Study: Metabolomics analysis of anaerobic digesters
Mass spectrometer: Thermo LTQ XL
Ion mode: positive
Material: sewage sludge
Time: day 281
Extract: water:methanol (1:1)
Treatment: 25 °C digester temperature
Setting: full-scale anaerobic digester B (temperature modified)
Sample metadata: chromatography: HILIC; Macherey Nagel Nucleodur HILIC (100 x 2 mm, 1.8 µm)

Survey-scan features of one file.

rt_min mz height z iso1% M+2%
9.41 336.253 1.4e4 - - -
9.42 330.042 1.5e4 - - -
9.42 96.921 1.4e4 - - -
9.44 181.028 1.5e5 - - -
9.44 120.966 9.4e4 - - -
9.44 170.128 9.1e4 1 7 -
9.44 176.139 8.6e4 - - -
9.44 150.058 5.1e4 - - -
9.44 179.048 3.2e4 - - -
9.44 480.279 1.2e4 - - -
9.44 137.943 1.0e4 - - -
9.45 398.002 1.2e4 - - -
9.45 206.046 1.0e4 - - -
9.47 158.996 9.5e4 - - -
9.47 286.127 1.2e4 - - -
9.47 458.349 9.1e3 - - -
9.48 241.049 1.2e4 - - -
9.48 675.884 9.3e3 - - -
9.51 118.086 1.1e5 - - -
9.51 204.141 1.9e4 - - -
9.53 64.015 3.9e5 - - -
9.53 60.044 3.7e5 - - -
9.53 435.249 2.5e4 - - -
9.53 237.090 1.4e4 - - -
9.53 286.129 1.3e4 - - -
9.53 320.181 1.2e4 - - -
9.53 223.074 1.1e4 - - -
9.53 288.121 9.3e3 - - -
9.53 321.131 9.0e3 - - -
9.53 158.984 7.9e3 - - -
9.54 74.096 1.3e5 - - -
9.54 196.952 1.1e5 - - -
9.54 199.039 3.2e4 - - -
9.54 348.052 1.8e4 - - -
9.54 333.042 1.8e4 - - -
9.54 256.964 1.6e4 - - -
9.54 364.091 1.4e4 - - -
9.54 105.042 1.3e4 - - -
9.54 382.028 1.0e4 - - -
9.54 338.967 9.2e3 - - -
9.54 317.218 9.2e3 - - -
9.54 269.097 8.3e3 - - -
9.54 166.113 8.0e3 - - -
9.56 567.328 1.7e4 1 46 -
9.56 324.061 1.5e4 - - -
9.56 309.099 1.4e4 - - -
9.56 304.062 1.2e4 - - -
9.57 287.036 3.1e4 - - -
9.57 423.162 1.2e4 - - -
9.59 294.929 2.4e4 - - -
9.59 104.992 2.1e4 - - -
9.59 218.943 1.1e4 - - -
9.59 498.364 1.0e4 - - -
9.60 120.966 8.6e4 - - -
9.60 507.328 9.2e3 - - -
9.62 138.938 3.4e4 - - -
9.62 289.112 1.8e4 - - -
9.63 165.109 1.0e5 - - -
9.63 219.017 9.8e4 - - -
9.63 219.133 5.3e4 - - -
9.63 145.108 2.6e4 - - -
9.63 524.305 1.2e4 - - -
9.63 410.205 8.0e3 - - -
9.65 364.284 5.9e4 1 31 -
9.65 201.026 3.8e4 - - -
9.65 256.973 2.9e4 - - -
9.65 430.302 2.5e4 1 33 -
9.65 260.044 2.4e4 - - -
9.65 246.144 1.1e4 - - -
9.65 198.950 1.0e4 - - -
9.66 136.940 3.4e5 - - -
9.66 123.091 2.3e5 - - -
9.66 88.075 1.1e5 - - -
9.66 286.122 3.4e4 - - -
9.66 286.106 3.4e4 - - -
9.66 158.012 3.3e4 - - -
9.66 278.955 2.2e4 - - -
9.68 64.015 4.1e5 - - -
9.68 60.044 3.7e5 - - -
9.68 130.158 6.0e4 - - -
9.68 325.072 5.1e4 - - -
9.68 316.985 1.9e4 - - -
9.68 193.143 1.3e4 - - -
9.68 96.921 1.1e4 - - -
9.68 362.025 9.8e3 - - -
9.69 297.990 2.2e4 - - -
9.69 288.117 2.0e4 - - -
9.69 274.176 1.5e4 - - -
9.69 290.170 1.5e4 - - -
9.69 77.071 1.1e4 - - -
9.69 234.917 1.1e4 - - -
9.69 158.985 1.0e4 - - -
9.71 120.966 1.1e5 - - -
9.71 286.108 4.4e4 - - -
9.71 218.033 4.4e4 - - -
9.71 286.097 1.6e4 - - -
9.71 286.128 1.5e4 - - -
9.71 199.180 1.4e4 - - -
9.71 324.061 1.3e4 - - -
9.72 118.086 2.1e5 - - -
9.72 203.139 1.1e5 - - -
9.72 479.276 2.8e4 - - -
9.72 289.111 1.1e4 - - -
9.74 523.302 3.4e4 - - -
9.74 384.082 3.0e4 - - -
9.74 104.992 2.6e4 - - -
9.74 463.302 1.4e4 - - -
9.74 304.186 1.1e4 - - -
9.75 81.987 5.0e4 - - -
9.75 178.125 3.4e4 - - -
9.75 212.086 2.3e4 - - -
9.75 240.999 1.9e4 - - -
9.75 362.268 1.6e4 - - -
9.77 64.015 3.8e5 - - -
9.77 180.978 4.5e4 - - -
9.77 309.098 2.1e4 - - -
9.77 146.093 1.3e4 - - -
9.77 164.079 1.0e4 - - -
9.77 391.283 1.0e4 - - -
9.78 222.005 1.7e4 - - -
9.78 419.276 1.4e4 - - -
9.78 354.040 9.8e3 - - -
9.78 237.979 9.1e3 - - -
9.80 104.107 1.3e4 - - -
9.81 349.084 3.2e4 - - -
9.81 316.063 2.7e4 - - -
9.81 593.200 1.3e4 - - -
9.81 270.093 1.1e4 - - -
9.83 325.073 6.5e4 - - -
9.83 288.117 2.2e4 - - -
9.83 361.208 9.6e3 - - -
9.83 124.094 9.3e3 - - -
9.83 172.152 8.4e3 - - -
9.84 64.015 3.9e5 - - -
9.84 136.940 2.5e5 - - -
9.84 332.058 2.2e5 - - -
9.84 176.139 2.0e5 - - -
9.84 322.073 5.3e4 - - -
9.84 189.123 3.9e4 - - -
9.84 370.014 3.4e4 - - -
9.84 334.053 2.1e4 - - -
9.84 611.354 1.6e4 - - -
9.84 105.042 1.5e4 - - -
9.84 435.250 1.4e4 - - -
9.84 200.026 1.0e4 - - -
9.84 331.197 8.7e3 - - -
9.84 307.043 8.2e3 - - -
9.86 120.966 1.0e5 - - -
9.86 310.091 1.6e4 - - -
9.86 299.036 1.4e4 - - -
9.86 98.975 1.2e4 - - -
9.87 309.098 1.9e4 - - -
9.87 324.076 1.2e4 - - -
9.89 333.061 1.8e4 - - -
9.89 343.003 1.8e4 - - -
9.89 254.156 1.0e4 - - -
9.90 64.015 3.6e5 - - -
9.90 305.047 8.6e4 - - -
9.90 219.017 7.4e4 - - -
9.90 224.070 3.8e4 - - -
9.90 260.160 2.9e4 - - -
9.90 112.895 1.9e4 - - -
9.90 72.080 1.8e4 - - -
9.90 274.274 1.5e4 - - -
9.90 204.015 1.4e4 - - -
9.90 222.151 1.1e4 - - -
9.90 286.044 9.8e3 - - -
9.92 156.041 1.7e4 - - -
9.92 114.892 9.8e3 - - -
9.92 166.113 9.8e3 - - -
9.92 338.967 9.1e3 - - -
9.93 60.044 4.0e5 - - -
9.93 308.095 2.4e5 - - -
9.93 101.071 5.6e4 - - -
9.93 326.067 5.0e4 1 13 -
9.93 246.144 1.5e4 - - -
9.93 288.121 8.4e3 - - -
9.93 507.328 8.0e3 - - -
9.95 192.141 7.8e4 - - -
9.95 247.057 4.8e4 - - -
9.95 162.112 9.3e3 - - -
9.95 105.042 8.1e3 - - -
9.98 202.155 5.8e4 - - -
9.98 164.116 2.0e4 - - -
9.98 609.175 1.7e4 - - -
9.98 164.121 1.3e4 - - -
9.98 164.140 1.1e4 - - -
9.98 164.079 1.1e4 - - -
9.99 144.101 1.6e5 - - -
9.99 281.189 7.8e4 - - -
9.99 263.178 7.5e4 - - -
9.99 205.118 1.1e4 - - -
10.01 449.215 4.7e4 - - -
10.01 330.151 1.9e4 - - -
10.02 342.027 2.6e4 - - -
10.02 643.083 2.0e4 - - -
10.02 327.045 9.4e3 - - -
10.03 60.044 3.7e5 - - -
10.03 319.928 1.2e4 - - -
10.03 269.098 9.4e3 - - -
10.03 158.985 8.7e3 - - -
10.05 321.090 3.7e4 - - -
10.05 630.667 1.7e4 - - -
10.05 144.981 9.5e3 - - -
10.05 301.847 9.5e3 - - -
10.06 622.154 3.6e5 1 14 17
10.06 605.127 2.8e5 1 16 12
10.06 146.094 1.1e4 - - -
10.06 194.672 1.1e4 - - -
10.08 324.086 1.2e4 - - -
10.09 303.041 3.1e4 - - -
10.09 307.059 2.3e4 - - -
10.09 320.113 1.7e4 - - -
10.09 304.295 9.0e3 - - -
10.11 303.061 2.3e5 1 22 -
10.11 303.074 1.9e5 1 9 69
10.11 303.059 1.2e5 - - -
10.11 320.100 1.0e5 - - -
10.11 320.086 8.9e4 - - -
10.11 320.103 8.3e4 - - -
10.11 303.052 7.0e4 - - -
10.11 303.081 6.3e4 - - -
10.11 320.085 4.2e4 - - -
10.11 320.079 2.7e4 - - -
10.11 304.076 2.5e4 - - -
10.12 268.103 8.0e4 - - -
10.12 323.093 4.2e4 - - -
10.12 303.089 3.0e4 - - -
10.12 361.120 1.6e4 - - -
10.12 362.105 1.4e4 - - -
10.12 307.067 1.3e4 - - -
10.14 303.144 1.9e4 - - -
10.14 77.071 1.3e4 - - -
10.15 458.346 2.7e4 - - -
10.15 370.295 2.2e4 - - -
10.17 546.399 1.5e4 - - -
10.17 193.143 8.7e3 - - -
10.18 118.083 9.7e3 - - -
10.20 60.044 3.7e5 - - -
10.20 502.372 2.7e4 - - -
10.20 274.273 1.6e4 - - -
10.20 246.144 1.5e4 - - -
10.21 79.989 3.6e5 - - -
10.21 268.097 4.5e4 - - -
10.21 197.059 2.9e4 - - -
10.21 151.096 1.6e4 - - -
10.21 114.091 1.3e4 - - -
10.21 285.973 9.7e3 - - -
10.23 165.109 2.4e5 - - -
10.23 164.103 2.5e4 - - -
10.24 242.087 1.9e4 - - -
10.24 289.112 1.8e4 - - -
10.24 222.112 1.2e4 - - -
10.26 303.078 7.6e4 - - -
10.26 164.106 6.9e4 - - -
10.26 101.071 5.9e4 - - -
10.26 414.321 2.7e4 - - -
10.26 146.099 1.4e4 - - -
10.26 124.095 9.5e3 - - -
10.27 341.023 3.9e5 - - -
10.27 303.054 3.8e4 - - -
10.27 59.061 2.5e4 - - -
10.27 118.088 1.5e4 - - -
10.27 391.284 1.1e4 - - -
10.27 195.122 1.0e4 - - -
10.27 194.117 9.5e3 - - -
10.27 59.061 8.1e3 - - -
10.29 286.106 3.8e4 - - -
10.29 166.112 2.1e4 - - -
10.29 286.102 2.0e4 - - -
10.29 330.151 1.9e4 - - -
10.29 104.107 1.0e4 - - -
10.30 229.154 1.8e4 - - -
10.30 286.254 8.8e3 - - -
10.32 326.067 3.0e4 - - -
10.32 343.019 2.3e4 - - -
10.32 450.216 9.1e3 - - -
10.32 306.263 8.5e3 - - -
10.33 60.044 3.9e5 - - -
10.33 449.216 1.0e5 1 10 -
10.33 570.163 4.5e4 - - -
10.33 382.041 2.1e4 - - -
10.33 179.004 1.9e4 - - -
10.33 343.023 1.9e4 - - -
10.33 401.036 1.8e4 - - -
10.33 260.044 1.5e4 - - -
10.33 270.098 1.3e4 - - -
10.33 146.094 1.3e4 - - -
10.33 553.207 1.2e4 - - -
10.33 266.156 8.7e3 - - -
10.34 165.113 3.7e5 1 4 -
10.34 165.109 3.0e5 1 5 -
10.34 286.122 4.6e4 - - -
10.34 277.052 3.3e4 - - -
10.34 364.091 1.7e4 - - -
10.34 479.276 1.5e4 - - -
10.34 523.302 1.5e4 - - -
10.34 202.155 1.4e4 - - -
10.36 246.206 3.1e4 - - -
10.36 305.087 1.8e4 - - -
10.36 104.992 1.5e4 - - -
10.36 567.328 1.1e4 - - -
10.37 281.189 5.0e4 - - -
10.37 170.128 2.8e4 - - -
10.37 286.099 2.4e4 - - -
10.37 150.094 1.7e4 - - -
10.37 571.219 1.1e4 - - -
10.39 60.044 4.0e5 - - -
10.39 64.015 3.7e5 - - -
10.39 176.139 2.4e5 1 8 -
10.39 123.091 1.6e5 1 7 -
10.39 116.070 1.5e5 - - -
10.39 140.001 9.8e4 - - -
10.39 181.028 6.3e4 - - -
10.39 263.178 6.0e4 - - -
10.39 164.114 4.7e4 - - -
10.39 164.117 3.9e4 - - -
10.39 158.996 3.6e4 - - -
10.39 288.117 2.9e4 - - -
10.39 378.979 2.8e4 - - -
10.39 199.039 1.9e4 - - -
10.39 164.049 1.6e4 - - -
10.39 222.152 1.1e4 - - -
10.40 346.163 5.5e4 - - -
10.40 609.176 3.5e4 - - -
10.40 164.116 2.8e4 - - -
10.40 158.012 1.9e4 - - -
10.40 226.122 1.5e4 - - -
10.40 114.091 1.2e4 - - -
10.42 136.940 6.9e4 - - -
10.42 219.017 4.6e4 - - -
10.42 196.952 3.0e4 - - -
10.42 218.033 2.9e4 - - -
10.42 212.086 2.2e4 - - -
10.42 286.108 2.2e4 - - -
10.42 435.250 1.5e4 - - -
10.42 138.938 1.3e4 - - -
10.43 104.992 3.8e5 - - -
10.43 61.047 8.6e3 - - -
10.45 192.141 6.7e4 - - -
10.45 363.006 5.0e4 - - -
10.45 146.093 3.0e4 - - -
10.45 308.101 2.6e4 - - -
10.45 81.987 2.1e4 - - -
10.45 104.107 1.6e4 - - -
10.45 96.921 1.3e4 - - -
10.45 278.955 1.2e4 - - -
10.46 326.068 4.0e4 - - -
10.46 222.005 3.6e4 - - -
10.46 450.648 3.6e4 - - -
10.46 122.964 2.6e4 - - -
10.46 218.943 1.5e4 - - -
10.46 366.054 1.3e4 - - -
10.48 593.201 1.9e5 1 23 -
10.48 347.032 1.8e5 - - -
10.48 180.978 9.2e4 - - -
10.48 240.999 3.4e4 - - -
10.48 156.042 3.2e4 - - -
10.48 463.302 2.5e4 - - -
10.48 419.277 2.4e4 - - -
10.48 375.251 1.8e4 - - -
10.49 165.013 3.9e5 - - -
10.49 140.068 1.9e5 - - -
10.49 262.981 9.8e4 - - -
10.49 346.052 3.6e4 - - -
10.49 451.016 2.2e4 - - -
10.51 277.062 6.5e4 - - -
10.51 287.117 6.1e4 - - -
10.51 568.175 3.1e4 - - -
10.51 311.095 1.5e4 - - -
10.51 406.073 1.4e4 - - -
10.54 241.102 1.6e5 1 12 -
10.54 369.014 6.8e4 - - -
10.54 239.099 5.8e4 - - -
10.54 285.975 2.4e4 - - -
10.55 268.990 4.8e4 - - -
10.55 448.980 2.5e4 - - -
10.57 299.044 6.6e4 - - -
10.57 477.205 4.0e4 - - -
10.57 106.996 3.0e4 - - -
10.57 254.983 2.6e4 - - -
10.57 194.678 2.2e4 - - -
10.57 508.989 2.2e4 - - -
10.57 392.095 1.8e4 - - -
10.57 268.083 1.7e4 - - -
10.57 186.975 1.4e4 - - -
10.57 121.974 1.4e4 - - -
10.58 447.076 2.8e5 1 13 -
10.58 268.991 7.5e4 - - -
10.58 611.081 7.2e4 - - -
10.58 499.186 4.0e4 - - -
10.58 521.167 3.9e4 - - -
10.58 381.046 2.0e4 - - -
10.58 590.158 1.7e4 - - -
10.59 543.150 3.4e4 - - -
10.61 65.019 2.5e5 - - -
10.61 186.991 2.1e5 - - -
10.61 239.111 7.5e4 - - -
10.61 261.092 7.3e4 - - -
10.61 64.014 6.5e4 - - -
